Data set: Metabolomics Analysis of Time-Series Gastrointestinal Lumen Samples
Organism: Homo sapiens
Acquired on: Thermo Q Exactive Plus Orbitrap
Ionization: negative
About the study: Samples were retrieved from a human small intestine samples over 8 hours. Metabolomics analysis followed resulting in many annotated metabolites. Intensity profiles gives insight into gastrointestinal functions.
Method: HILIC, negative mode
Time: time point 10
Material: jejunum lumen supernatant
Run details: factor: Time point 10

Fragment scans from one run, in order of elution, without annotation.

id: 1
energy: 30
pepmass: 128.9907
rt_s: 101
mz_values: [85.0278]
intensity_values: [100]

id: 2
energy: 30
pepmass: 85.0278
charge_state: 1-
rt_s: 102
mz_values: [52.2765, 53.1848, 63.8112, 64.2095, 68.6033, 72.5988, 85.0278]
intensity_values: [3, 3, 3, 2, 3, 2, 100]

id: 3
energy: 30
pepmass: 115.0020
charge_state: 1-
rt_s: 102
mz_values: [52.8815, 68.0202, 71.0121, 86.3305, 87.3091, 89.4982]
intensity_values: [4, 5, 100, 6, 5, 5]

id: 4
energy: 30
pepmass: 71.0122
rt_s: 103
mz_values: [50.6401, 71.0122]
intensity_values: [4, 100]

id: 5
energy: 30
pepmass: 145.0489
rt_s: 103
mz_values: [52.9277, 83.9944, 115.9192, 121.9404]
intensity_values: [48, 58, 100, 54]

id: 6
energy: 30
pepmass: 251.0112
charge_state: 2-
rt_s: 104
mz_values: [79.9557, 80.9636, 137.0229, 163.0387, 163.5425, 171.0541, 197.4389, 203.5208, 204.0228, 211.0327, 211.5344, 251.0113, 342.1090, 393.0625, 407.0440, 421.0584, 422.0658]
intensity_values: [100, 4, 2, 3, 3, 2, 3, 22, 2, 74, 11, 65, 12, 3, 3, 6, 16]

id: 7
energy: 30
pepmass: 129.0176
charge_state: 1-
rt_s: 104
mz_values: [67.9093, 75.8575, 85.0278, 129.0180]
intensity_values: [2, 2, 100, 5]

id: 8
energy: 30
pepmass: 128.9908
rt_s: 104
mz_values: [85.0278]
intensity_values: [100]

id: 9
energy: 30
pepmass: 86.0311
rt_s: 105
mz_values: [79.3998, 86.0313]
intensity_values: [24, 100]

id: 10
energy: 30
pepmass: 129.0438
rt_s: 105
mz_values: [85.0278]
intensity_values: [100]

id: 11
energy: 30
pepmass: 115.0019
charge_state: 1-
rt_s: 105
mz_values: [71.0122, 115.0017]
intensity_values: [100, 7]

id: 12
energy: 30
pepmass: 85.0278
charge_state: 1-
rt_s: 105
mz_values: [84.9493, 85.0278]
intensity_values: [6, 100]

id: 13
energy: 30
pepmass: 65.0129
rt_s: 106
mz_values: [64.0050, 65.0129]
intensity_values: [4, 100]

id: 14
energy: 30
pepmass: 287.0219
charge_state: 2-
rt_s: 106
mz_values: [53.6656, 59.0123, 66.6289, 79.9558, 114.1080, 121.9175, 151.0388, 215.9234, 230.9948, 239.5314, 247.0432, 287.0222, 329.3625, 352.9896]
intensity_values: [5, 6, 6, 56, 5, 5, 5, 5, 5, 39, 31, 100, 5, 6]

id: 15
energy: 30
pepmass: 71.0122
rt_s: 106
mz_values: [71.0122]
intensity_values: [100]

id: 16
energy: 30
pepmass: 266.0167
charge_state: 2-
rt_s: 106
mz_values: [53.0221, 56.6782, 59.6279, 60.0226, 60.3119, 69.1859, 79.9557, 85.2706, 103.3782, 113.0824, 115.0430, 123.0073, 151.0388, 218.5260, 222.0191, 225.6739, 226.0381, 230.9957, 266.0159, 284.6133]
intensity_values: [5, 5, 5, 6, 5, 5, 100, 7, 5, 5, 5, 26, 10, 55, 6, 6, 30, 40, 55, 5]

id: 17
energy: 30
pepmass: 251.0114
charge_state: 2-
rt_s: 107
mz_values: [79.9557, 80.9634, 163.5425, 203.5210, 204.0218, 211.0326, 211.5348, 251.0114, 342.1092, 421.0581, 422.0660]
intensity_values: [100, 5, 2, 28, 4, 63, 9, 53, 13, 7, 15]

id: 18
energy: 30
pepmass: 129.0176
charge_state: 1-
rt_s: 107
mz_values: [85.0278, 101.0174, 103.0762, 129.0178]
intensity_values: [100, 2, 3, 4]

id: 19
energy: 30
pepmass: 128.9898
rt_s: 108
mz_values: [85.0278]
intensity_values: [100]

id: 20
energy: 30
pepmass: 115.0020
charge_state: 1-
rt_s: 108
mz_values: [71.0122, 115.0018]
intensity_values: [100, 8]

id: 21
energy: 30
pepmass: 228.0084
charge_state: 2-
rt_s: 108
mz_values: [79.9557, 131.0492, 148.0393, 148.0512, 185.9981, 188.0298, 188.5314, 189.0540, 199.0063, 228.0093, 269.0113, 270.0155, 376.0606]
intensity_values: [76, 5, 12, 3, 2, 100, 13, 8, 2, 71, 37, 2, 11]

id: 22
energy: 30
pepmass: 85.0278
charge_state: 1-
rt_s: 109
mz_values: [57.8277, 75.2797, 78.9095, 85.0278]
intensity_values: [4, 4, 4, 100]

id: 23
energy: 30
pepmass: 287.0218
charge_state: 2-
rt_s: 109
mz_values: [59.0123, 79.9557, 151.0385, 161.0594, 200.3393, 230.9958, 239.5315, 240.0341, 247.0435, 257.0108, 287.0222, 333.0289, 354.1094, 432.1989, 479.0679, 493.0795, 494.0890]
intensity_values: [10, 80, 11, 2, 4, 4, 48, 2, 41, 2, 100, 2, 3, 2, 3, 4, 3]

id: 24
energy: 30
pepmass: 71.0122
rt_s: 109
mz_values: [71.0122]
intensity_values: [100]

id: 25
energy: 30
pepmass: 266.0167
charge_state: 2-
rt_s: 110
mz_values: [52.8432, 58.9797, 79.9557, 105.7723, 123.0072, 151.0387, 189.7698, 218.5267, 226.0375, 230.9957, 266.0168, 352.4112, 376.5067, 437.0526]
intensity_values: [3, 3, 100, 4, 20, 7, 3, 45, 37, 38, 66, 4, 4, 5]

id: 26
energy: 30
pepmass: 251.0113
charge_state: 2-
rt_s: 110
mz_values: [79.9557, 80.9636, 163.5425, 203.5207, 204.0232, 211.0326, 211.5351, 251.0112, 341.1010, 342.1091, 393.0631, 407.0435, 421.0555, 422.0640]
intensity_values: [100, 3, 4, 34, 3, 56, 7, 50, 2, 10, 3, 2, 8, 13]

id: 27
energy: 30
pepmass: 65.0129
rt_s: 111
mz_values: [57.6590, 65.0129]
intensity_values: [1, 100]

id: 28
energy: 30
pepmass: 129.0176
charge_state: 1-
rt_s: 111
mz_values: [80.1221, 85.0278, 85.7763, 89.8052, 129.0176]
intensity_values: [3, 100, 2, 2, 8]

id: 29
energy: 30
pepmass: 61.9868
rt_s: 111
mz_values: [61.9867]
intensity_values: [100]

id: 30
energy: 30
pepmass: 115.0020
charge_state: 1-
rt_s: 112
mz_values: [71.0122, 115.0021]
intensity_values: [100, 6]

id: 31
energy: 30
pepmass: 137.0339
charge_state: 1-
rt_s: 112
mz_values: [93.0441, 116.0769, 137.0335]
intensity_values: [100, 5, 16]

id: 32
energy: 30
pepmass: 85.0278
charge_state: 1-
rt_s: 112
mz_values: [84.9499, 85.0030, 85.0279]
intensity_values: [9, 33, 100]

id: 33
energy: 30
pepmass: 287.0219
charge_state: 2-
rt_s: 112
mz_values: [51.8990, 52.5307, 59.0123, 74.3756, 74.5383, 79.9557, 107.0898, 109.0082, 124.3182, 151.0392, 173.8814, 193.3190, 202.9623, 225.0549, 230.9964, 239.5315, 243.0669, 247.0432, 287.0222, 479.0637, 493.0794, 494.0852]
intensity_values: [3, 3, 13, 3, 3, 100, 3, 3, 3, 12, 3, 3, 5, 3, 6, 55, 3, 28, 100, 4, 4, 4]

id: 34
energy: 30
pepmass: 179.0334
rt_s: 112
mz_values: [135.0434, 179.0333]
intensity_values: [100, 36]

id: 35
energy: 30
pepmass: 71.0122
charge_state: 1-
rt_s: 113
mz_values: [51.5858, 71.0122]
intensity_values: [10, 100]

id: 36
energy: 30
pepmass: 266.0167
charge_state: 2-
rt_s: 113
mz_values: [56.1803, 72.3966, 79.9558, 99.9642, 119.6503, 123.0071, 127.5366, 143.6373, 151.0385, 193.5788, 197.8220, 218.5264, 226.0381, 230.9954, 231.7246, 266.0174, 422.1589, 452.0795]
intensity_values: [5, 6, 100, 6, 6, 13, 6, 6, 9, 6, 33, 63, 31, 24, 6, 67, 6, 6]

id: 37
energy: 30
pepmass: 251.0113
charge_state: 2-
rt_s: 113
mz_values: [79.9556, 104.0136, 126.2015, 200.5232, 203.5207, 204.0222, 207.0658, 211.0326, 211.5337, 229.1962, 251.0111, 341.1011, 342.1075, 393.0634, 403.9268, 421.0581, 422.0667]
intensity_values: [100, 2, 2, 2, 28, 3, 2, 45, 9, 2, 58, 3, 9, 2, 2, 8, 13]

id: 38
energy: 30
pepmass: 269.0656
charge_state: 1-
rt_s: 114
mz_values: [59.0122, 71.0122, 87.0073, 89.0229, 97.0286, 111.0073, 123.0438, 125.0227, 137.0223, 137.0594, 139.0382, 149.0604, 151.0387, 153.0547, 165.0545, 167.0338, 179.0341, 181.0492, 189.8810, 191.0325, 209.0443, 269.0674]
intensity_values: [20, 17, 69, 17, 17, 50, 30, 27, 17, 22, 100, 14, 88, 15, 30, 26, 16, 17, 14, 16, 25, 71]

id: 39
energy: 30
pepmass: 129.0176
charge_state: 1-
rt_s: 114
mz_values: [85.0278, 129.0173]
intensity_values: [100, 5]

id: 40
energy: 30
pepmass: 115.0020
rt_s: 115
mz_values: [50.9071, 71.0122]
intensity_values: [6, 100]

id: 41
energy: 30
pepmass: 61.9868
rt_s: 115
mz_values: [61.9867]
intensity_values: [100]

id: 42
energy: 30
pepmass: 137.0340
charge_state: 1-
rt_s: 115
mz_values: [93.0441, 137.0340]
intensity_values: [100, 16]

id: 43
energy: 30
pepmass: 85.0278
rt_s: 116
mz_values: [53.3700, 71.7634, 85.0279]
intensity_values: [15, 18, 100]

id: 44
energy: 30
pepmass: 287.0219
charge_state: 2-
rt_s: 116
mz_values: [59.0121, 76.3716, 79.9557, 88.6335, 92.9964, 97.5574, 102.5132, 120.5191, 151.0386, 161.0590, 165.0211, 223.1877, 230.9957, 239.5316, 247.0437, 287.0219, 503.3348, 503.7621]
intensity_values: [4, 2, 66, 2, 2, 2, 3, 3, 10, 3, 3, 3, 4, 37, 32, 100, 3, 4]

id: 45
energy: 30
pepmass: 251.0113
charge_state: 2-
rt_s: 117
mz_values: [56.2978, 63.6164, 79.9557, 80.6007, 85.3402, 119.2558, 123.9276, 124.0152, 161.7639, 200.5199, 203.5206, 204.0226, 211.0324, 211.5344, 234.5595, 251.0111, 278.8901, 341.1015, 342.1087, 421.0568, 422.0660, 481.2296]
intensity_values: [2, 2, 100, 2, 3, 2, 2, 2, 2, 7, 43, 10, 54, 10, 3, 61, 2, 4, 12, 10, 14, 2]

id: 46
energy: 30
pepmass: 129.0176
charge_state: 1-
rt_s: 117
mz_values: [57.2546, 61.3317, 62.7552, 72.8424, 85.0278, 126.4926, 129.0181]
intensity_values: [5, 4, 4, 4, 100, 5, 5]

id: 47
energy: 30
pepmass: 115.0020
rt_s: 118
mz_values: [67.3603, 71.0122, 85.8631]
intensity_values: [15, 100, 19]

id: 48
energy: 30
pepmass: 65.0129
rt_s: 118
mz_values: [61.3542, 65.0129]
intensity_values: [1, 100]

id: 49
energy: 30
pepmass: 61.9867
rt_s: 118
mz_values: [61.9867]
intensity_values: [100]

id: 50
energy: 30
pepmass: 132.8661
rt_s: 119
mz_values: [68.0455, 68.9321, 79.0327, 99.0983, 132.8661]
intensity_values: [2, 2, 2, 2, 100]

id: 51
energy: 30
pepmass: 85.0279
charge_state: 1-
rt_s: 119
mz_values: [57.8127, 85.0279]
intensity_values: [21, 100]

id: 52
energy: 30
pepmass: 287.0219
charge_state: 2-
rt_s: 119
mz_values: [79.9557, 90.4043, 123.8096, 155.3906, 165.9656, 203.2561, 226.6691, 227.1091, 227.2570, 239.5306, 247.0421, 287.0215, 295.3567, 565.7982]
intensity_values: [90, 5, 6, 6, 6, 8, 6, 6, 5, 50, 19, 100, 7, 7]

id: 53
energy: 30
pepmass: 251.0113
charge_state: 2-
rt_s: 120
mz_values: [65.2499, 67.6902, 69.0331, 71.0482, 79.9557, 80.9636, 122.6940, 124.0148, 125.0229, 127.0383, 200.5174, 203.5210, 204.0220, 211.0327, 211.5346, 251.0110, 259.5964, 310.4370, 342.1085, 407.0430, 421.0567, 422.0646]
intensity_values: [2, 3, 3, 3, 100, 3, 2, 8, 9, 12, 4, 32, 5, 65, 9, 53, 2, 2, 12, 3, 10, 12]

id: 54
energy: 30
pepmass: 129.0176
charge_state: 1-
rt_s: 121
mz_values: [76.6633, 80.5420, 85.0278, 88.6128, 99.6241]
intensity_values: [4, 5, 100, 4, 5]

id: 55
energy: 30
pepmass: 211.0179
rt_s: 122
mz_values: [59.0123, 97.0391, 139.0387, 148.0570, 150.8743, 151.0383, 167.0695]
intensity_values: [42, 31, 84, 22, 24, 42, 100]

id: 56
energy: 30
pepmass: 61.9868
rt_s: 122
mz_values: [61.9867]
intensity_values: [100]

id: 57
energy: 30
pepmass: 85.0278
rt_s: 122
mz_values: [54.7107, 67.6756, 85.0282]
intensity_values: [24, 23, 100]

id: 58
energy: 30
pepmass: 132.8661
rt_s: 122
mz_values: [53.0159, 63.3014, 132.8661]
intensity_values: [2, 3, 100]

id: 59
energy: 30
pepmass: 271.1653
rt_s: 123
mz_values: [68.5507, 90.4006, 138.3976, 158.2632, 191.0343]
intensity_values: [25, 28, 27, 28, 100]

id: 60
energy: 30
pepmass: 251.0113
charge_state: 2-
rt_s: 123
mz_values: [56.6972, 62.6640, 67.1604, 76.5202, 79.9557, 106.4040, 125.0230, 172.9217, 203.3696, 203.5204, 211.0329, 211.5338, 251.0112, 258.8820, 342.1089, 421.0589, 422.0667]
intensity_values: [3, 3, 3, 3, 100, 3, 4, 3, 4, 26, 64, 11, 52, 3, 12, 7, 14]
